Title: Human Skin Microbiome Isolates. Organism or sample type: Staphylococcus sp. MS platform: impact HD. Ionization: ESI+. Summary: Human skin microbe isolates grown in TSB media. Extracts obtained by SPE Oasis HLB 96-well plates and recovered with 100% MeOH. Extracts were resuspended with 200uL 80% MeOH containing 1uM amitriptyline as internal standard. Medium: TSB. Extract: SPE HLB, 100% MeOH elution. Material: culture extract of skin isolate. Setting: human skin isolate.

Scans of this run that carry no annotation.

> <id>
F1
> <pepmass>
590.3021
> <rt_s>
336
#,ProductMz,Abund [%]
1,115.0457,3
2,164.1036,3
3,183.1225,3
4,229.1306,3
5,244.0708,5
6,263.1404,4
7,309.1908,2
8,311.2824,100
9,312.2851,27
10,313.2914,3
11,324.0363,2
12,510.3393,7
13,511.3386,3
14,569.3672,3

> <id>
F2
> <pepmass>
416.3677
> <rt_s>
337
#,ProductMz,Abund [%]
1,70.0270,3
2,88.0399,7
3,114.0586,8
4,119.0554,3
5,132.0730,73
6,133.0787,4
7,150.0876,4
8,283.2483,55
9,284.2527,11
10,297.2671,8
11,298.2729,4
12,311.2822,100
13,312.2874,26
14,313.2876,6
15,416.3664,25

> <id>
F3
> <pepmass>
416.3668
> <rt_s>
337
#,ProductMz,Abund [%]
1,70.0263,2
2,88.0410,4
3,95.0503,1
4,114.0606,11
5,119.0538,2
6,132.0733,76
7,133.0772,6
8,134.0765,1
9,150.0857,7
10,283.2502,10
11,284.2539,4
12,297.2660,3
13,311.2815,100
14,312.2852,34
15,313.2909,4
16,416.3665,27

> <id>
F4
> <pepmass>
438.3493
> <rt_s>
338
#,ProductMz,Abund [%]
1,70.0252,2
2,114.0594,6
3,132.0733,49
4,133.0785,5
5,211.1254,2
6,309.2686,2
7,395.1565,8
8,396.1628,3
9,398.2368,5
10,438.3492,100

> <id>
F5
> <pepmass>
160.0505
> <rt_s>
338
#,ProductMz,Abund [%]
1,115.0217,21
2,116.0198,4
3,117.0249,19
4,130.0368,100
5,131.0432,11
6,132.0521,18
7,142.0373,6
8,143.0443,24
9,144.0477,5
10,160.0518,11

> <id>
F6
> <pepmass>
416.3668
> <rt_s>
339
#,ProductMz,Abund [%]
1,70.0265,3
2,88.0403,5
3,114.0605,12
4,132.0733,75
5,133.0756,5
6,150.0860,7
7,283.2504,2
8,311.2820,100
9,312.2857,27
10,313.2865,2
11,416.3663,20

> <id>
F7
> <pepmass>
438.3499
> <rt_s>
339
#,ProductMz,Abund [%]
1,70.0255,2
2,114.0609,3
3,132.0732,68
4,133.0765,8
5,183.1280,2
6,283.2453,2
7,395.1611,3
8,398.2433,3
9,438.3490,100

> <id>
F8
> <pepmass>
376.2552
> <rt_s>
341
#,ProductMz,Abund [%]
1,86.0244,14
2,91.0199,3
3,98.0261,1
4,115.0231,2
5,116.0302,1
6,117.0390,19
7,118.0419,3
8,119.0555,53
9,120.0574,7
10,129.0434,5
11,130.0482,3
12,130.9732,2
13,131.0566,16
14,132.0607,1
15,133.0717,2
16,143.0592,5
17,145.0741,100
18,146.0783,13
19,157.0752,4
20,159.0917,42
21,160.0950,7
22,171.0928,5
23,185.1096,7
24,186.1133,1
25,249.1480,2
26,270.1675,1
27,376.2542,7

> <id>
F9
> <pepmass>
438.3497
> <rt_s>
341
#,ProductMz,Abund [%]
1,70.0253,5
2,114.0616,4
3,132.0734,55
4,133.0759,8
5,145.0734,7
6,229.1356,6
7,309.2661,5
8,394.1819,4
9,395.1576,8
10,396.1500,3
11,398.2418,7
12,438.3490,100

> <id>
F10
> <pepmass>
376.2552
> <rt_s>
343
#,ProductMz,Abund [%]
1,86.0243,20
2,91.0201,4
3,115.0233,3
4,117.0391,31
5,118.0426,3
6,119.0552,73
7,120.0579,13
8,129.0415,5
9,130.9713,2
10,131.0573,20
11,132.0609,2
12,133.0719,3
13,138.0616,2
14,143.0590,3
15,145.0743,100
16,146.0771,11
17,157.0750,5
18,159.0913,49
19,160.0957,7
20,171.0945,3
21,172.0976,2
22,185.1090,6
23,223.0298,2
24,230.1341,2
25,235.1344,2
26,249.1453,2
27,289.1865,2
28,376.2566,9

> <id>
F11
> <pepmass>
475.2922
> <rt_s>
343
#,ProductMz,Abund [%]
1,70.0255,2
2,147.0879,4
3,174.9937,3
4,217.1120,2
5,229.1391,5
6,251.0301,100
7,252.0335,18
8,253.0390,2
9,269.0412,2
10,307.0965,97
11,308.1008,18
12,309.1020,4
13,311.2804,2
14,325.1100,2
15,363.1621,80
16,364.1654,12
17,365.1661,3
18,394.3257,3
19,419.2328,4

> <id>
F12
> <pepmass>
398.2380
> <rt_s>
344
#,ProductMz,Abund [%]
1,283.2554,3
2,396.2204,2
3,398.2367,100

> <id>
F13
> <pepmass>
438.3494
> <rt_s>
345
#,ProductMz,Abund [%]
1,95.0519,5
2,132.0731,47
3,133.0752,5
4,229.1373,7
5,436.2947,4
6,438.3503,100

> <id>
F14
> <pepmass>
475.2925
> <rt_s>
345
#,ProductMz,Abund [%]
1,105.0362,5
2,229.1371,6
3,251.0298,88
4,252.0333,14
5,269.0409,7
6,307.0968,100
7,308.1017,15
8,311.2809,10
9,363.1635,48
10,364.1652,10
11,473.3340,5

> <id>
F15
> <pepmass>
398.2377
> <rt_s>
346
#,ProductMz,Abund [%]
1,396.3493,4
2,398.2378,100

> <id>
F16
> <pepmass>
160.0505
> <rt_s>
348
#,ProductMz,Abund [%]
1,115.0234,21
2,117.0269,10
3,118.0320,4
4,130.0364,100
5,131.0429,10
6,132.0511,28
7,143.0459,24
8,158.0315,5
9,160.0510,24

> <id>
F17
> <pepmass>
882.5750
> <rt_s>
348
#,ProductMz,Abund [%]
1,95.0507,1
2,121.0706,2
3,135.0895,2
4,144.0400,2
5,149.1073,2
6,162.0512,35
7,163.0552,5
8,237.2098,3
9,239.2154,1
10,311.2448,12
11,312.2462,2
12,313.2613,7
13,549.4857,100
14,550.4906,27
15,551.4970,6
16,552.5014,2
17,579.5233,1
18,580.5427,2
19,882.5770,3

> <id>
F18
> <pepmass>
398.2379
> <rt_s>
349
#,ProductMz,Abund [%]
1,119.0547,6
2,145.0776,6
3,311.2837,33
4,398.2368,100

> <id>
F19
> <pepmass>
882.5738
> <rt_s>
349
#,ProductMz,Abund [%]
1,123.0867,2
2,135.0874,2
3,144.0392,4
4,162.0507,35
5,239.2202,2
6,311.2457,7
7,313.2635,9
8,519.2590,1
9,549.4867,100
10,550.4891,31
11,551.4960,10
12,552.4904,1
13,882.5815,2

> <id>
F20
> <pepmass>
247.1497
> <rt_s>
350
#,ProductMz,Abund [%]
1,70.0265,9
2,98.0258,17
3,120.0503,33
4,124.0571,100
5,137.0778,6
6,148.0593,14
7,153.0417,7
8,154.0481,27
9,172.0884,7

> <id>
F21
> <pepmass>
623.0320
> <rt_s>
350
#,ProductMz,Abund [%]
1,125.9618,4
2,267.9272,4
3,269.9225,5
4,287.9349,5
5,289.9300,7
6,290.9139,4
7,291.9238,5
8,311.9344,5
9,329.9463,5
10,331.9424,14
11,333.9376,4
12,349.9545,4
13,351.9497,10
14,353.9442,5
15,373.9538,4
16,393.9628,24
17,395.9593,5
18,413.9703,17
19,415.9662,15
20,455.9830,22
21,457.9791,6
22,475.9888,24
23,477.9844,39
24,478.9835,4
25,540.0036,100
26,541.0071,9
27,558.0146,34
28,623.0316,84

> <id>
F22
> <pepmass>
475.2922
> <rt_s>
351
#,ProductMz,Abund [%]
1,70.0268,4
2,217.1140,5
3,229.1335,7
4,251.0306,100
5,252.0320,10
6,269.0410,3
7,307.0978,87
8,308.0989,12
9,325.1079,5
10,329.1878,3
11,363.1640,56
12,364.1647,25

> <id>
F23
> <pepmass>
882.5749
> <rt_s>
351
#,ProductMz,Abund [%]
1,95.0508,1
2,97.0692,1
3,135.0897,2
4,144.0393,6
5,162.0513,41
6,163.0553,4
7,219.1877,1
8,237.2039,2
9,239.2207,3
10,311.2463,10
11,313.2611,6
12,314.2658,2
13,334.0811,2
14,549.4852,100
15,550.4896,44
16,551.4950,9
17,552.4921,2
18,579.5275,2
19,879.4764,2
20,882.5784,3

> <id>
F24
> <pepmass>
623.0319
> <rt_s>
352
#,ProductMz,Abund [%]
1,125.9618,4
2,269.9215,4
3,287.9326,4
4,289.9289,7
5,290.9142,5
6,291.9237,5
7,311.9332,4
8,329.9469,4
9,331.9424,13
10,333.9381,4
11,349.9552,4
12,351.9503,9
13,353.9467,5
14,373.9542,4
15,391.9680,4
16,393.9622,22
17,413.9687,14
18,415.9664,13
19,455.9818,18
20,457.9792,6
21,475.9892,22
22,477.9854,41
23,478.9843,5
24,540.0032,100
25,541.0053,8
26,558.0147,34
27,623.0317,82

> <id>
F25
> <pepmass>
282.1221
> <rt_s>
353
#,ProductMz,Abund [%]
1,202.0817,6
2,207.0710,8
3,208.0811,4
4,209.0847,5
5,210.0941,4
6,212.0687,4
7,214.0794,11
8,215.0856,13
9,216.0912,5
10,220.0822,5
11,221.0901,4
12,222.0966,75
13,223.1010,18
14,229.1035,29
15,231.1041,23
16,233.0862,4
17,234.0985,5
18,236.1042,4
19,241.1029,4
20,243.1037,16
21,252.1089,100
22,253.1091,6
23,265.2386,4

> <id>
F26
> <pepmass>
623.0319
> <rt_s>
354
#,ProductMz,Abund [%]
1,125.9613,4
2,269.9221,5
3,287.9336,5
4,289.9285,9
5,290.9132,4
6,291.9240,5
7,309.9387,4
8,329.9481,4
9,331.9430,14
10,333.9366,4
11,351.9506,9
12,353.9461,4
13,373.9540,6
14,391.9645,4
15,393.9626,26
16,395.9595,4
17,413.9703,15
18,415.9651,16
19,455.9814,21
20,457.9784,7
21,475.9893,24
22,477.9847,44
23,478.9797,4
24,540.0034,100
25,541.0078,10
26,558.0145,32
27,623.0314,83

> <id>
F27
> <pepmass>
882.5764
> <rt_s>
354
#,ProductMz,Abund [%]
1,95.0515,1
2,109.0702,2
3,135.0916,1
4,144.0378,3
5,162.0510,50
6,163.0540,4
7,219.1926,1
8,237.2055,2
9,239.2200,4
10,240.2202,2
11,311.2480,7
12,312.2485,2
13,313.2583,8
14,549.4859,100
15,550.4896,36
16,551.4905,8
17,552.4884,1
18,579.5353,2
19,879.4827,2
20,879.6567,1
21,882.5726,5

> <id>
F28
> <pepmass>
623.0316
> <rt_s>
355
#,ProductMz,Abund [%]
1,125.9622,4
2,269.9217,5
3,274.9168,4
4,287.9321,5
5,289.9301,7
6,290.9131,4
7,291.9254,4
8,329.9470,4
9,331.9433,14
10,333.9397,4
11,351.9504,9
12,352.9353,4
13,353.9455,5
14,373.9580,5
15,393.9632,23
16,395.9568,5
17,413.9692,15
18,415.9664,14
19,455.9807,21
20,457.9789,7
21,475.9887,25
22,477.9846,41
23,478.9817,4
24,540.0038,100
25,541.0082,9
26,558.0143,32
27,559.0170,4
28,623.0309,73

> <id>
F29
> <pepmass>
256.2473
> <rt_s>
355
#,ProductMz,Abund [%]
1,83.0495,5
2,88.0415,8
3,97.0312,3
4,102.0579,12
5,107.0531,3
6,116.0769,6
7,121.0715,5
8,167.0952,5
9,195.0928,9
10,256.2475,100

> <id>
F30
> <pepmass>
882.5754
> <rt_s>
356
#,ProductMz,Abund [%]
1,72.0065,1
2,95.0518,2
3,123.0866,1
4,127.0120,1
5,137.1031,1
6,144.0371,2
7,162.0514,40
8,163.0540,4
9,219.1915,1
10,237.2041,4
11,239.2211,3
12,311.2441,9
13,313.2614,6
14,334.0803,2
15,449.2656,1
16,549.4861,100
17,550.4904,34
18,551.4957,8
19,552.4902,2
20,580.5349,1
21,882.5754,3

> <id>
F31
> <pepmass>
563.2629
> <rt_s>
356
#,ProductMz,Abund [%]
1,105.0407,2
2,120.0511,3
3,171.1270,3
4,199.0872,2
5,282.2665,2
6,353.2531,3
7,472.2887,2
8,503.2444,3
9,504.2447,9
10,505.2414,2
11,548.2407,2
12,561.3480,3
13,563.2624,100

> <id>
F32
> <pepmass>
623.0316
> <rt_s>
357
#,ProductMz,Abund [%]
1,125.9615,6
2,269.9214,6
3,287.9330,4
4,289.9297,8
5,290.9151,5
6,291.9248,6
7,311.9348,4
8,329.9462,5
9,331.9435,14
10,333.9398,5
11,351.9500,8
12,352.9328,4
13,353.9450,6
14,354.9305,4
15,373.9535,6
16,393.9629,27
17,395.9592,5
18,413.9714,18
19,415.9653,16
20,455.9816,20
21,457.9786,8
22,475.9896,28
23,477.9853,41
24,478.9826,4
25,540.0047,100
26,541.0072,9
27,558.0146,34
28,623.0316,83

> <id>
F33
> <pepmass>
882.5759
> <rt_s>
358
#,ProductMz,Abund [%]
1,95.0502,2
2,109.0703,1
3,121.0725,1
4,126.0238,1
5,144.0376,1
6,162.0513,44
7,163.0546,4
8,237.2035,2
9,239.2210,3
10,311.2466,8
11,312.2503,2
12,313.2604,8
13,314.2641,2
14,334.0813,2
15,549.4858,100
16,550.4897,34
17,551.4927,9
18,552.4948,1
19,579.5360,1
20,882.5772,4

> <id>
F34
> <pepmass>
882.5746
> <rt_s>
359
#,ProductMz,Abund [%]
1,109.0677,2
2,123.0867,1
3,144.0399,2
4,162.0518,41
5,163.0529,4
6,237.2045,2
7,239.2158,3
8,311.2476,8
9,312.2494,1
10,313.2641,5
11,314.2688,2
12,334.0827,1
13,549.4857,100
14,550.4893,42
15,551.4968,8
16,579.5339,2
17,882.5715,2

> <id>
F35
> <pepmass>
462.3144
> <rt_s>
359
#,ProductMz,Abund [%]
1,110.0404,5
2,225.0235,4
3,299.0455,4
4,350.1842,23
5,352.2020,4
6,381.2791,4
7,459.3436,7
8,462.3140,100

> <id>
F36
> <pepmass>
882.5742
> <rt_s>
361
#,ProductMz,Abund [%]
1,97.0683,1
2,109.0688,2
3,127.0106,1
4,135.0866,2
5,144.0402,3
6,162.0512,43
7,163.0538,4
8,237.2047,3
9,239.2199,2
10,311.2469,10
11,312.2458,2
12,313.2591,5
13,314.2674,1
14,549.4854,100
15,550.4877,37
16,551.4928,7
17,552.4912,1
18,579.5432,2
19,882.5736,3

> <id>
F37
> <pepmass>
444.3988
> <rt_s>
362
#,ProductMz,Abund [%]
1,137.0322,2
2,171.1123,2
3,188.0486,2
4,311.2822,100
5,312.2867,23
6,313.2896,3
7,325.3007,11
8,326.3019,2
9,444.3996,6

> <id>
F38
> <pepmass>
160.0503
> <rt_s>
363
#,ProductMz,Abund [%]
1,115.0241,12
2,117.0267,17
3,130.0356,100
4,131.0438,8
5,132.0494,14
6,142.0377,5
7,143.0462,28
8,144.0269,6
9,160.0506,29

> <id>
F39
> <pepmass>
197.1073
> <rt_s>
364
#,ProductMz,Abund [%]
1,70.0264,29
2,72.0420,15
3,98.0257,42
4,100.0414,6
5,111.9994,7
6,114.0222,7
7,124.0833,34
8,125.0426,5
9,126.0501,6
10,133.0294,6
11,141.1114,14
12,152.0821,5
13,153.0405,11
14,154.0473,100
15,169.1090,33
16,197.1049,25

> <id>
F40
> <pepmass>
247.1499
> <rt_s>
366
#,ProductMz,Abund [%]
1,98.0262,9
2,103.0204,5
3,107.0283,8
4,120.0511,28
5,124.0575,100
6,125.0601,10
7,148.0604,26
8,154.0470,22

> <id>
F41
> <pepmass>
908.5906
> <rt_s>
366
#,ProductMz,Abund [%]
1,81.0322,1
2,144.0366,3
3,161.9317,1
4,162.0512,41
5,163.0518,3
6,194.9804,5
7,237.2048,2
8,265.2391,3
9,311.2457,8
10,312.2476,1
11,339.2768,6
12,341.2861,1
13,356.0624,14
14,357.0593,1
15,476.2866,1
16,575.5024,100
17,576.5052,49
18,577.5065,10
19,578.5137,2
20,743.4850,1
21,744.5095,2
22,905.5645,2
23,906.5607,2
24,908.5879,5

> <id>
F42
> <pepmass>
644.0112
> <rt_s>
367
#,ProductMz,Abund [%]
1,255.2157,27
2,256.2200,6
3,283.2490,100
4,284.2537,23
5,311.2826,32
6,312.2812,9
7,341.2942,5
8,640.3915,10
9,640.5905,12
10,641.4059,44
11,641.5932,12
12,642.4156,20
13,644.0153,5

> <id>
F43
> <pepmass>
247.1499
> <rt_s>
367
#,ProductMz,Abund [%]
1,70.0272,15
2,103.0206,5
3,107.0285,9
4,120.0509,23
5,124.0571,100
6,125.0611,17
7,148.0599,23
8,153.0400,5
9,154.0489,24
10,165.0860,7

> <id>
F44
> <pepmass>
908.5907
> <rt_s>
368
#,ProductMz,Abund [%]
1,82.0370,1
2,123.0871,1
3,135.0906,1
4,144.0384,2
5,162.0503,39
6,163.0545,1
7,194.9793,6
8,229.1388,1
9,237.2032,2
10,247.2228,1
11,265.2407,3
12,311.2457,7
13,312.2490,2
14,334.0778,1
15,339.2758,7
16,356.0624,7
17,357.0779,1
18,575.5015,100
19,575.5994,1
20,576.5054,33
21,577.5095,10
22,578.5040,1
23,743.4809,1
24,905.5556,3
25,908.5806,8

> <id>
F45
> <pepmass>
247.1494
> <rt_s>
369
#,ProductMz,Abund [%]
1,103.0218,7
2,107.0273,5
3,120.0498,23
4,124.0574,100
5,125.0418,4
6,125.0624,4
7,148.0601,29
8,153.0409,5
9,154.0475,15
10,165.0875,11

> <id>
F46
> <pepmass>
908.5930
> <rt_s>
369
#,ProductMz,Abund [%]
1,95.0522,2
2,97.0663,2
3,126.0264,2
4,127.0140,2
5,144.0390,3
6,162.0510,50
7,163.0543,4
8,194.9825,4
9,219.1932,2
10,237.2017,2
11,265.2378,5
12,311.2464,12
13,312.2511,1
14,339.2767,7
15,340.2854,2
16,356.0618,11
17,357.0643,3
18,549.4929,2
19,575.5035,100
20,576.5053,41
21,577.5085,13
22,743.4691,1
23,744.4951,1
24,745.5037,1
25,793.5079,1
26,904.5394,1
27,905.5545,2
28,908.5922,5

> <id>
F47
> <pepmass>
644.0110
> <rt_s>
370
#,ProductMz,Abund [%]
1,229.1321,5
2,255.2157,36
3,283.2493,96
4,284.2526,20
5,285.2580,4
6,311.2830,27
7,640.4032,6
8,640.5870,11
9,641.3394,6
10,641.4078,100
11,641.5891,5
12,642.3171,4
13,642.4130,42

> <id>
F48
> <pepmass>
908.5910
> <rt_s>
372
#,ProductMz,Abund [%]
1,83.0479,1
2,121.0717,1
3,126.0250,1
4,135.0877,2
5,139.0830,1
6,144.0402,2
7,162.0520,44
8,163.0546,3
9,194.9815,8
10,219.1908,1
11,237.2052,2
12,265.2382,3
13,311.2453,5
14,312.2545,2
15,339.2782,8
16,356.0621,8
17,357.0678,1
18,537.4905,2
19,575.5026,100
20,576.5060,44
21,577.5096,8
22,744.4935,2
23,905.5514,2
24,908.5901,6

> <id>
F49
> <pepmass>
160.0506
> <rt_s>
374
#,ProductMz,Abund [%]
1,103.0207,5
2,115.0238,30
3,117.0268,18
4,120.0252,10
5,130.0365,100
6,131.0393,12
7,132.0514,20
8,143.0468,29
9,160.0519,27

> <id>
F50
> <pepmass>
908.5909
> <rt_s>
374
#,ProductMz,Abund [%]
1,95.0511,3
2,121.0730,2
3,127.0108,1
4,135.0887,2
5,144.0391,4
6,162.0515,51
7,163.0543,3
8,194.9825,9
9,237.2051,3
10,311.2477,9
11,312.2507,3
12,334.0802,2
13,339.2791,7
14,356.0630,10
15,357.0656,2
16,575.5022,100
17,576.5049,43
18,577.5097,12
19,904.5594,1
20,905.5488,2
21,908.5893,6

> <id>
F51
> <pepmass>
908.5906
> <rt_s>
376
#,ProductMz,Abund [%]
1,135.0873,3
2,144.0367,2
3,162.0514,45
4,163.0556,4
5,194.9834,6
6,195.9860,2
7,219.1960,2
8,237.2035,2
9,265.2360,6
10,311.2424,8
11,312.2532,1
12,339.2774,13
13,356.0609,6
14,357.0650,1
15,437.1903,1
16,575.4156,1
17,575.5029,100
18,576.5054,37
19,577.5079,12
20,578.5121,2
21,905.5615,3
22,908.5953,5
